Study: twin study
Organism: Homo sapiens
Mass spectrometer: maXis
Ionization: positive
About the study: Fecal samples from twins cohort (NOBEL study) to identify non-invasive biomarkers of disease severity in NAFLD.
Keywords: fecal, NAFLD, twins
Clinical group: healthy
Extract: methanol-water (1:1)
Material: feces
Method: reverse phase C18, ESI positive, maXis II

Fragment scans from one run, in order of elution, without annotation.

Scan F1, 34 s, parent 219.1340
strong (>30%): 132.102 173.128 219.135
medium (5-30%): 86.096 90.054 133.103 174.132 184.098 201.121 202.108
weak (<5%): 116.034 124.072 130.066 142.085 185.099

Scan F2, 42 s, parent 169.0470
strong (>30%): 169.044
medium (5-30%): 86.101 101.060 104.052 110.054 129.103 133.089 140.069 141.054 150.050 161.092

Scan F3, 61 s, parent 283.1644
strong (>30%): 283.162
medium (5-30%): 83.061 84.080 97.006 101.059 127.037 129.107 140.069 154.086 183.998 198.094 204.073 208.066 209.130 217.095 234.163 235.123 239.108

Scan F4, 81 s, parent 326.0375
strong (>30%): 279.999 308.025 326.039
medium (5-30%): 86.099 109.030 167.082 192.103 225.133 233.033 237.988 246.042 260.028 262.088 280.997 285.286 286.833 295.020 313.083

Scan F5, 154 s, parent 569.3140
strong (>30%): 569.313
medium (5-30%): 86.096 120.081 124.075 157.059 199.103 343.202 567.177 567.231
weak (<5%): 136.077 201.120 207.114 215.138 302.151 314.101 343.163 449.206 566.289

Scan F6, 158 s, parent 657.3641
strong (>30%): 657.366
medium (5-30%): 86.099 120.079 129.101 130.068 164.070 180.101 182.079 185.129 230.075 277.123 278.130 303.166 323.101 331.122 365.129 443.238 654.267

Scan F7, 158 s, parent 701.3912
strong (>30%): 701.392
medium (5-30%): 86.098 698.358
weak (<5%): 130.061 136.073 159.093 180.100 181.101 209.116 229.160 235.098 240.107 252.153 283.097 303.171 393.132 434.185 698.255

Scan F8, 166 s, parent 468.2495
strong (>30%): 285.160 344.172 345.179 468.250
medium (5-30%): 120.080 166.087 197.108 210.114 211.123 212.127 225.141 269.127 270.132 271.144 272.149 286.159 343.164 346.180

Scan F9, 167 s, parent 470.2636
strong (>30%): 345.180 470.263
medium (5-30%): 166.083 180.102 197.105 198.111 211.124 212.130 225.137 269.127 271.146 272.146 273.157 285.160 344.172 346.179 468.245 468.307

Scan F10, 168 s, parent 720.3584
strong (>30%): 472.205 473.212 720.363
medium (5-30%): 136.076 164.070 180.102 211.121 223.121 224.128 225.140 265.132 269.130 283.146 285.160 325.157 343.162 344.165 474.215

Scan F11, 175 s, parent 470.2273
strong (>30%): 345.144
medium (5-30%): 346.146 470.226

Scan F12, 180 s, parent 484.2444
strong (>30%): 359.159
medium (5-30%): 152.070 166.083 197.107 211.122 212.129 225.103 226.107 269.127 270.134 271.142 299.139 330.158 331.165 358.151 360.162 482.229 484.242

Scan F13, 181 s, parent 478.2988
strong (>30%): 380.331 382.349 478.301
medium (5-30%): 180.102 184.075 198.117 225.100 269.127 271.146 299.143 345.217 358.151 359.159 381.331 383.347 398.347 399.345 400.365

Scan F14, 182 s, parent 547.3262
strong (>30%): 299.174
medium (5-30%): 195.091 209.105 210.112 225.136 226.150 239.153 270.124 300.180 301.152 301.184 423.244 425.263
weak (<5%): 180.101 196.097 303.164 422.265

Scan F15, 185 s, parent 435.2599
strong (>30%): 207.113
medium (5-30%): 128.065 151.123 179.118 229.155 292.203
weak (<5%): 208.114 432.337 432.360

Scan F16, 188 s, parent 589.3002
strong (>30%): 299.138 318.158 333.186 343.167 344.172 346.191 406.212 464.219 465.228 466.232 589.305
medium (5-30%): 211.124 316.144 332.176 348.206 392.191 420.230 587.276

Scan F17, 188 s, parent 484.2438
strong (>30%): 359.158
medium (5-30%): 182.091 197.107 212.090 213.102 225.101 226.107 227.116 271.110 271.143 285.120 286.126 299.138 345.145 360.165 484.243
weak (<5%): 346.149 361.169

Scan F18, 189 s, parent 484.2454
strong (>30%): 345.144 359.161 360.166
medium (5-30%): 168.067 197.109 212.094 225.105 225.124 241.130 269.124 271.110 283.116 284.115 285.125 286.127 289.150 361.163 484.248

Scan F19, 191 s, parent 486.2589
strong (>30%): 486.263
medium (5-30%): 180.106 182.080 213.102 226.109 227.120 283.138 285.119 286.124 287.137 288.148 329.150 345.146 346.150 347.157 359.161 360.160 361.173

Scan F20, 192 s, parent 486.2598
strong (>30%): 486.255
medium (5-30%): 83.082 140.078 155.089 199.083 200.079 211.114 223.117 224.105 227.119 234.105 270.116 273.121 285.131 329.153 345.146 346.155 361.175

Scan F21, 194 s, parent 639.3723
strong (>30%): 206.117 222.112 224.125 347.195 349.213
medium (5-30%): 164.107 166.091 180.105 208.101 223.112 301.156 302.171 303.174 333.123 344.170 345.186 346.200 350.201

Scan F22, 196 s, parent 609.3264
strong (>30%): 180.105 211.121 317.147 331.165 484.243 607.315 609.331
medium (5-30%): 86.094 194.115 200.106 271.140 289.157 301.154 308.141 357.142 359.153 448.196 485.253

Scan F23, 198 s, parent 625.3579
strong (>30%): 192.100 208.094 210.112 333.180 335.196
medium (5-30%): 83.087 86.098 120.083 150.089 168.100 180.108 193.105 211.115 334.188 336.200 345.182 622.028 623.299

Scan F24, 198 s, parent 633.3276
strong (>30%): 180.102 222.111 343.163 344.172 345.145 347.198
medium (5-30%): 120.083 162.090 206.115 211.123 213.100 226.138 227.083 241.096 285.156 346.148 508.232 631.238

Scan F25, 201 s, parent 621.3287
strong (>30%): 299.140 333.180 346.192 464.219 589.302
medium (5-30%): 192.102 210.111 301.152 318.160 332.175 334.188 348.205 392.202 406.215 465.219 494.232 587.283 590.306

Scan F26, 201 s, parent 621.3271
strong (>30%): 299.137 333.180 346.189 587.285 589.301 590.304
medium (5-30%): 256.123 300.142 301.155 304.144 332.176 347.195 348.207 405.203 406.212 464.217 465.222 494.228

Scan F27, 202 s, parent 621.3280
strong (>30%): 299.139 301.151 333.178 464.219 494.231 587.286 588.291 589.300
medium (5-30%): 192.098 300.141 332.162 334.188 346.197 348.209 406.216 465.223 495.234 590.303

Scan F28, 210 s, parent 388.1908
strong (>30%): 388.186
medium (5-30%): 84.084 91.055 93.068 108.051 109.101 115.059 123.045 130.059 163.038 169.088 169.105 182.100 208.115 232.136 328.255 330.107 374.261

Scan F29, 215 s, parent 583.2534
strong (>30%): 297.123 299.136 583.258
medium (5-30%): 195.093 196.099 197.108 209.105 225.101 237.100 251.110 255.117 269.128 298.126 316.138 392.172 435.175 465.231 512.237

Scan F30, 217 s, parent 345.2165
strong (>30%): 285.197 345.217
medium (5-30%): 123.055 146.061 170.061 173.068 183.064 184.075 185.069 187.082 199.088 201.101 205.064 206.065 216.064 219.080 284.197 286.198

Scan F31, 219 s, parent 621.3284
strong (>30%): 299.143 333.184 346.188 348.209 464.217 465.222 589.303
medium (5-30%): 212.125 241.133 332.179 347.193 392.194 406.223 407.226 451.210 466.252 590.313 619.365

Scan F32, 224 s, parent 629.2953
strong (>30%): 299.136 629.296
medium (5-30%): 213.100 225.106 226.108 240.125 256.119 301.161 341.156 398.176 423.184 439.224 454.230 477.231 483.240 484.246 497.254 509.241

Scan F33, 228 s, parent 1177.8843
strong (>30%): 357.279 375.290
medium (5-30%): 215.179 261.184 358.282 376.291 749.573
weak (<5%): 243.212 339.267 359.288

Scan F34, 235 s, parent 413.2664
strong (>30%): 83.050 83.087 95.046 117.056 135.120 143.103 146.122 193.097 210.127 218.076 230.115 235.169 255.203 278.150 309.256 337.118 394.289 399.329

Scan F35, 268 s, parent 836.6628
strong (>30%): 582.852 836.663
medium (5-30%): 189.065 200.058 256.054 257.055 329.042 509.860
weak (<5%): 199.053 205.069 228.037 229.071 448.244 583.837 681.763 762.978 815.875 833.519

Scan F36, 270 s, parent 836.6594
strong (>30%): 582.855 836.663
medium (5-30%): 157.132 176.042 189.061 237.228 256.044 257.056 260.049 266.085 273.045 285.271 286.052 297.135 382.968 401.286 583.854 681.756

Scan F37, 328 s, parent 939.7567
strong (>30%): 339.221 357.230 375.241 639.486
medium (5-30%): 321.209 340.220 345.240 358.233 359.234 640.492 641.494

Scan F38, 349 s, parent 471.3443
strong (>30%): 471.343
medium (5-30%): 153.025 170.091 177.124 187.147 188.044 195.114 199.158 210.092 217.911 218.074 237.162 241.116 281.144 377.328 387.329 390.164 469.272

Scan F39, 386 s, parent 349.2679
strong (>30%): 349.270
medium (5-30%): 80.025 109.065 157.101 177.162 201.136 219.095 287.111 345.925
weak (<5%): 195.053 263.147 343.720 347.285

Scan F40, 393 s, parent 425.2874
strong (>30%): 425.287
medium (5-30%): 83.082 98.985 147.126 151.071 165.085 193.085 203.176 260.157 272.101 282.186 311.273 319.263 341.210 361.266 367.172 409.304 423.357

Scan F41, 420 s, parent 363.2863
strong (>30%): 363.287
weak (<5%): 97.062 99.043 147.080 155.048 187.104 198.016 208.087 287.086 303.088 323.265 359.669

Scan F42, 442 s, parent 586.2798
strong (>30%): 299.139 301.153
medium (5-30%): 180.081 182.085 183.088 197.107 213.100 225.099 227.116 228.119 273.123 286.131 287.136 288.146 300.140 302.155 584.265 586.277

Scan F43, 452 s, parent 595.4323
strong (>30%): 151.075 416.363 595.431
medium (5-30%): 81.070 123.079 150.067 152.080 191.107 279.230 316.202 417.369 557.461 558.464 593.419
weak (<5%): 107.051 418.377 447.382 577.475

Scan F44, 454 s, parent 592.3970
strong (>30%): 151.076 301.153 416.364
medium (5-30%): 150.066 152.083 191.105 273.158 279.234 289.153 302.158 303.159 417.368 589.300 589.447
weak (<5%): 199.123 288.147 590.456

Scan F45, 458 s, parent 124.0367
strong (>30%): 83.057 124.038

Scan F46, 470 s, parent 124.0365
strong (>30%): 124.036
medium (5-30%): 108.082

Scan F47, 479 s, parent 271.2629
strong (>30%): 97.101 129.076 135.100 149.137 153.125 164.152 168.022 196.961 211.853 219.186 229.190 235.199

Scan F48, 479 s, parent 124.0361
strong (>30%): 115.966 124.037

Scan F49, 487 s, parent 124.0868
strong (>30%): 124.087
medium (5-30%): 123.092 124.037

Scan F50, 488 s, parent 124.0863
strong (>30%): 124.085
medium (5-30%): 123.088 124.036 124.051

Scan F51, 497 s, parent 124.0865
strong (>30%): 124.087
medium (5-30%): 123.090 124.034 124.055

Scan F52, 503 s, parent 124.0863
strong (>30%): 124.086
medium (5-30%): 83.059

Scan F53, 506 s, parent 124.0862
strong (>30%): 124.085
medium (5-30%): 83.061

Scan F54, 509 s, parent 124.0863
strong (>30%): 124.087
medium (5-30%): 83.060

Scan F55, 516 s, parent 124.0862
strong (>30%): 124.085
medium (5-30%): 123.089 123.956 124.035

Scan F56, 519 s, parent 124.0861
strong (>30%): 124.086
medium (5-30%): 123.091
weak (<5%): 124.029

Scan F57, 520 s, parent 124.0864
strong (>30%): 124.086
medium (5-30%): 84.045

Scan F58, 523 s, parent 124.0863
strong (>30%): 124.086
medium (5-30%): 83.060

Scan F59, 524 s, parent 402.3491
strong (>30%): 402.349
medium (5-30%): 136.052 137.058 177.090
weak (<5%): 83.088 109.063 119.055 121.058 122.068 124.052 138.067 149.092 150.067 162.063 163.075 178.095 191.109 192.111

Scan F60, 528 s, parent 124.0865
strong (>30%): 124.086
weak (<5%): 83.058
